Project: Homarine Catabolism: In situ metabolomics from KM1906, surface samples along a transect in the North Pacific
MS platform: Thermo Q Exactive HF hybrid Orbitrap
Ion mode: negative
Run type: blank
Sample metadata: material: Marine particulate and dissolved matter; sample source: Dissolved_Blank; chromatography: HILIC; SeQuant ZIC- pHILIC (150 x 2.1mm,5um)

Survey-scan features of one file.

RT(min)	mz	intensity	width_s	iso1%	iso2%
17.27	123.923	4.4e4	7	-	-
17.29	71.013	1.0e5	122	-	-
17.29	134.071	9.0e4	7	-	-
17.29	84.019	6.7e4	15	-	-
17.29	94.004	6.4e4	9	-	-
17.30	150.030	7.8e4	7	-	-
17.30	95.975	5.9e4	12	-	-
17.30	160.062	5.5e4	6	-	-
17.30	151.050	4.5e4	7	-	-
17.32	104.024	6.2e4	5	-	-
17.32	158.016	5.1e4	7	-	-
17.33	105.045	3.5e5	5	-	-
17.33	133.051	2.7e5	9	-	-
17.33	122.966	2.4e5	190	-	-
17.33	161.046	1.5e5	9	-	-
17.33	160.051	1.3e5	9	-	-
17.33	198.078	1.3e5	9	-	-
17.33	173.046	1.2e5	10	-	-
17.33	173.083	1.2e5	13	-	-
17.33	116.024	1.2e5	4	-	-
17.33	190.073	1.1e5	20	-	-
17.33	216.089	1.1e5	7	-	-
17.33	202.073	1.1e5	8	-	-
17.33	146.035	1.0e5	25	-	-
17.33	152.046	7.3e4	13	-	-
17.33	184.062	7.0e4	9	-	-
17.33	99.044	6.8e4	8	-	-
17.33	205.073	6.3e4	7	-	-
17.33	201.078	6.3e4	12	-	-
17.33	256.236	6.2e4	13	-	-
17.33	191.093	4.8e4	9	-	-
17.35	163.062	3.0e5	9	-	-
17.35	122.035	2.7e5	6	-	-
17.35	130.040	2.7e5	9	-	-
17.35	157.051	2.4e5	10	-	-
17.35	124.051	2.3e5	4	-	-
17.35	171.067	2.3e5	21	-	-
17.35	159.067	2.3e5	9	-	-
17.35	162.066	1.7e5	5	-	-
17.35	147.067	1.7e5	12	-	-
